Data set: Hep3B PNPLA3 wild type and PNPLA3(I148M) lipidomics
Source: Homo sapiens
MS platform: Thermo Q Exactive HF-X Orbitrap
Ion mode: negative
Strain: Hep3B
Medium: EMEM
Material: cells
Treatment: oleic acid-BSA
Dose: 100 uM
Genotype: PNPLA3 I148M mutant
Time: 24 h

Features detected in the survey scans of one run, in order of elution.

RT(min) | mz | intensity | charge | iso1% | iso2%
13.17 | 900.584 | 1.8e5 | - | - | -
13.17 | 1591.170 | 1.1e5 | - | - | -
13.17 | 1564.149 | 7.5e4 | - | - | -
13.17 | 748.570 | 7.2e4 | - | - | -
13.17 | 1140.726 | 7.0e4 | - | - | -
13.17 | 802.615 | 5.3e4 | - | - | -
13.17 | 701.514 | 4.9e4 | - | - | -
13.20 | 924.594 | 1.6e5 | - | - | -
13.20 | 830.685 | 1.5e5 | - | - | -
13.20 | 967.569 | 1.1e5 | - | - | -
13.20 | 1076.888 | 8.1e4 | - | - | -
13.20 | 705.526 | 7.4e4 | - | - | -
13.20 | 1532.080 | 6.4e4 | - | - | -
13.20 | 1512.094 | 6.2e4 | - | - | -
13.20 | 215.128 | 4.2e4 | - | - | -
13.22 | 960.550 | 2.0e5 | - | - | -
13.22 | 940.550 | 1.4e5 | 1 | 46 | -
13.22 | 874.570 | 1.1e5 | - | - | -
13.22 | 826.501 | 1.1e5 | 1 | 41 | -
13.22 | 821.567 | 8.7e4 | - | - | -
13.22 | 882.547 | 5.4e4 | - | - | -
13.22 | 229.144 | 4.3e4 | - | - | -
13.23 | 856.530 | 1.9e5 | - | - | -
13.23 | 1502.116 | 1.6e5 | 1 | 91 | -
13.23 | 838.597 | 1.2e5 | - | - | -
13.23 | 847.585 | 5.6e4 | - | - | -
13.23 | 1571.106 | 5.4e4 | - | - | -
13.23 | 850.559 | 5.3e4 | - | - | -
13.23 | 1045.859 | 5.3e4 | - | - | -
13.23 | 1565.152 | 4.9e4 | - | - | -
13.23 | 888.541 | 4.9e4 | - | - | -
13.23 | 727.601 | 4.8e4 | - | - | -
13.23 | 309.171 | 4.2e4 | - | - | -
13.25 | 872.497 | 3.1e5 | 1 | 51 | -
13.25 | 1379.841 | 3.0e5 | 1 | 78 | 44
13.25 | 853.644 | 1.8e5 | 1 | 51 | -
13.25 | 863.565 | 1.6e5 | - | - | -
13.25 | 214.386 | 1.2e5 | - | - | -
13.25 | 1486.083 | 1.2e5 | 1 | 123 | 62
13.25 | 946.501 | 9.9e4 | 1 | 70 | -
13.25 | 940.485 | 8.9e4 | 1 | 62 | -
13.25 | 1596.116 | 7.2e4 | 1 | 75 | 84
13.25 | 280.983 | 7.1e4 | - | - | -
13.25 | 765.527 | 5.0e4 | - | - | -
13.25 | 667.514 | 4.5e4 | - | - | -
13.25 | 853.578 | 4.3e4 | - | - | -
13.25 | 1516.132 | 4.0e4 | - | - | -
13.26 | 878.514 | 3.2e5 | 1 | 53 | -
13.26 | 1529.134 | 2.2e5 | 1 | 51 | 22
13.26 | 746.554 | 1.1e5 | - | - | -
13.26 | 1008.472 | 6.5e4 | - | - | -
13.26 | 794.588 | 5.8e4 | - | - | -
13.26 | 219.878 | 5.5e4 | - | - | -
13.28 | 751.547 | 1.1e5 | - | - | -
13.28 | 795.634 | 1.0e5 | - | - | -
13.28 | 748.469 | 9.0e4 | - | - | -
13.28 | 736.681 | 8.3e4 | - | - | -
13.28 | 736.585 | 5.9e4 | - | - | -
13.28 | 1002.520 | 5.7e4 | - | - | -
13.28 | 216.879 | 4.6e4 | - | - | -
13.29 | 1192.757 | 3.8e5 | 1 | 67 | 26
13.29 | 1480.888 | 3.0e5 | 1 | 95 | 42
13.29 | 966.566 | 2.2e5 | - | - | -
13.29 | 811.580 | 9.6e4 | - | - | -
13.29 | 944.573 | 7.7e4 | - | - | -
13.29 | 715.613 | 6.2e4 | - | - | -
13.29 | 868.607 | 5.4e4 | - | - | -
13.29 | 737.673 | 4.4e4 | - | - | -
13.30 | 869.562 | 1.1e5 | 1 | 72 | -
13.30 | 1034.553 | 7.6e4 | - | - | -
13.30 | 798.528 | 6.5e4 | - | - | -
13.30 | 359.071 | 5.0e4 | - | - | -
13.30 | 232.931 | 4.5e4 | - | - | -
13.30 | 242.176 | 4.4e4 | - | - | -
13.30 | 356.144 | 4.1e4 | - | - | -
13.32 | 915.598 | 2.8e5 | 1 | 56 | -
13.32 | 803.566 | 2.4e5 | - | - | -
13.32 | 839.563 | 1.1e5 | - | - | -
13.32 | 800.560 | 8.4e4 | - | - | -
13.32 | 294.982 | 4.9e4 | - | - | -
13.32 | 918.555 | 4.0e4 | - | - | -
13.33 | 840.575 | 1.7e5 | 1 | 39 | -
13.33 | 843.593 | 7.7e4 | - | - | -
13.33 | 812.584 | 6.8e4 | - | - | -
13.33 | 901.587 | 6.7e4 | - | - | -
13.33 | 848.590 | 6.2e4 | - | - | -
13.35 | 622.541 | 1.0e5 | 1 | 62 | -
13.35 | 842.590 | 7.8e4 | - | - | -
13.35 | 820.564 | 6.6e4 | - | - | -
13.35 | 686.574 | 5.3e4 | - | - | -
13.35 | 239.129 | 4.5e4 | - | - | -
13.35 | 1676.177 | 4.3e4 | - | - | -
13.36 | 957.569 | 2.5e5 | 1 | 71 | 22
13.36 | 762.600 | 1.5e5 | - | - | -
13.36 | 777.636 | 1.4e5 | 1 | 66 | -
13.36 | 690.530 | 9.0e4 | 1 | 50 | -
13.36 | 1025.557 | 7.3e4 | - | - | -
13.38 | 862.597 | 2.1e5 | 1 | 52 | -
13.38 | 829.593 | 1.5e5 | - | - | -
13.38 | 825.635 | 6.2e4 | - | - | -
13.38 | 1345.795 | 5.3e4 | 1 | 82 | -
13.38 | 1019.539 | 4.7e4 | - | - | -
13.38 | 841.626 | 4.7e4 | - | - | -
13.38 | 657.475 | 4.1e4 | - | - | -
13.39 | 842.532 | 1.8e5 | - | - | -
13.39 | 1269.750 | 8.9e4 | 1 | 53 | -
13.39 | 803.627 | 8.3e4 | - | - | -
13.39 | 859.585 | 7.5e4 | - | - | -
13.39 | 474.286 | 4.7e4 | - | - | -
13.39 | 743.589 | 4.2e4 | - | - | -
13.41 | 827.593 | 1.9e5 | - | - | -
13.41 | 873.670 | 8.4e4 | 1 | 69 | -
13.41 | 804.647 | 4.3e4 | - | - | -
13.41 | 992.581 | 4.1e4 | - | - | -
13.42 | 925.598 | 7.6e4 | - | - | -
13.42 | 822.528 | 7.2e4 | 1 | 44 | -
13.42 | 1218.733 | 5.9e4 | - | - | -
13.45 | 750.534 | 5.9e4 | - | - | -
13.45 | 1421.813 | 4.5e4 | 1 | 109 | -
13.47 | 1353.825 | 3.1e5 | 1 | 68 | 34
13.47 | 848.543 | 6.7e4 | - | - | -
13.47 | 1166.743 | 4.5e4 | 1 | 114 | -
13.48 | 1030.705 | 2.9e5 | 1 | 54 | 21
13.48 | 1008.538 | 5.3e4 | 1 | 46 | -
13.51 | 904.620 | 2.6e5 | 1 | 54 | 53
13.51 | 860.562 | 8.8e4 | 1 | 54 | -
13.51 | 1454.872 | 6.9e4 | 1 | 57 | -
13.51 | 786.611 | 4.8e4 | 1 | 72 | -
13.51 | 1078.726 | 4.6e4 | 1 | 83 | -
13.53 | 704.524 | 2.4e5 | 1 | 52 | 13
13.53 | 655.497 | 1.1e5 | 1 | 46 | -
13.53 | 951.624 | 4.8e4 | - | - | -
13.54 | 723.486 | 6.4e4 | 1 | 38 | -
13.54 | 1192.715 | 6.1e4 | 1 | 97 | -
13.56 | 212.979 | 2.8e5 | - | - | -
13.56 | 877.582 | 8.9e4 | 1 | 75 | 29
13.56 | 907.626 | 8.0e4 | 1 | 32 | -
13.59 | 1066.672 | 2.5e5 | 1 | 69 | 24
13.59 | 674.513 | 1.7e5 | 1 | 43 | -
13.59 | 1251.793 | 1.3e5 | 1 | 67 | -
13.59 | 913.599 | 7.4e4 | - | - | -
13.60 | 915.597 | 3.0e5 | 1 | 56 | 20
13.60 | 824.542 | 1.9e5 | 1 | 56 | -
13.60 | 928.532 | 6.1e4 | - | - | -
13.60 | 853.578 | 4.5e4 | - | - | -
13.62 | 568.531 | 2.2e5 | 1 | 40 | -
13.62 | 842.649 | 1.4e5 | - | - | -
13.62 | 687.522 | 1.2e5 | - | - | -
13.62 | 555.498 | 5.7e4 | - | - | -
13.62 | 892.531 | 4.7e4 | 1 | 79 | -
13.63 | 874.609 | 2.9e5 | 1 | 52 | 25
13.63 | 912.596 | 1.3e5 | - | - | -
13.63 | 862.558 | 1.3e5 | 1 | 57 | -
13.63 | 610.541 | 1.2e5 | 1 | 38 | -
13.63 | 1542.147 | 7.7e4 | 1 | 91 | 50
13.63 | 598.542 | 6.1e4 | - | - | -
13.63 | 973.523 | 6.0e4 | - | - | -
13.63 | 1034.488 | 4.4e4 | - | - | -
13.65 | 798.527 | 3.5e5 | 1 | 56 | 13
13.65 | 1464.893 | 2.3e5 | 1 | 100 | 45
13.65 | 860.547 | 1.7e5 | 1 | 45 | -
13.65 | 866.517 | 1.1e5 | 1 | 48 | -
13.65 | 1244.749 | 9.7e4 | 1 | 84 | 42
13.65 | 1528.131 | 8.5e4 | 1 | 45 | -
13.65 | 941.612 | 6.8e4 | 1 | 60 | -
13.65 | 860.497 | 5.9e4 | 1 | 63 | -
13.65 | 1580.165 | 5.2e4 | - | - | -
13.65 | 757.645 | 5.1e4 | - | - | -
13.65 | 731.504 | 4.5e4 | - | - | -
13.65 | 426.403 | 4.3e4 | - | - | -
13.66 | 904.530 | 3.1e5 | 1 | 48 | 23
13.66 | 887.583 | 2.2e5 | - | - | -
13.66 | 898.514 | 2.1e5 | 1 | 47 | 17
13.66 | 966.501 | 1.2e5 | 1 | 55 | -
13.66 | 1538.115 | 9.8e4 | 1 | 90 | 64
13.66 | 1130.759 | 9.2e4 | 1 | 56 | -
13.66 | 948.549 | 7.5e4 | - | - | -
13.66 | 1500.104 | 6.1e4 | 1 | 100 | -
13.66 | 1560.100 | 5.9e4 | - | - | -
13.66 | 831.557 | 5.5e4 | - | - | -
13.66 | 1554.144 | 5.0e4 | 1 | 81 | -
13.66 | 528.470 | 4.5e4 | - | - | -
13.66 | 1102.476 | 4.1e4 | - | - | -
13.68 | 972.519 | 1.6e5 | - | - | -
13.68 | 774.801 | 8.9e4 | - | - | -
13.68 | 762.386 | 7.4e4 | - | - | -
13.68 | 768.166 | 7.4e4 | - | - | -
13.68 | 1040.504 | 6.0e4 | - | - | -
13.68 | 784.585 | 5.7e4 | - | - | -
13.68 | 712.588 | 4.9e4 | - | - | -
13.68 | 775.818 | 4.6e4 | - | - | -
13.68 | 285.207 | 4.0e4 | - | - | -
13.69 | 841.647 | 2.2e5 | - | - | -
13.69 | 852.517 | 7.2e4 | 1 | 81 | -
13.69 | 656.501 | 5.5e4 | - | - | -
13.69 | 1004.691 | 4.7e4 | 1 | 58 | -
13.71 | 954.568 | 1.0e5 | 1 | 66 | -
13.71 | 843.649 | 4.0e4 | - | - | -
13.72 | 886.581 | 4.0e5 | - | - | -
13.72 | 527.467 | 9.9e4 | - | - | -
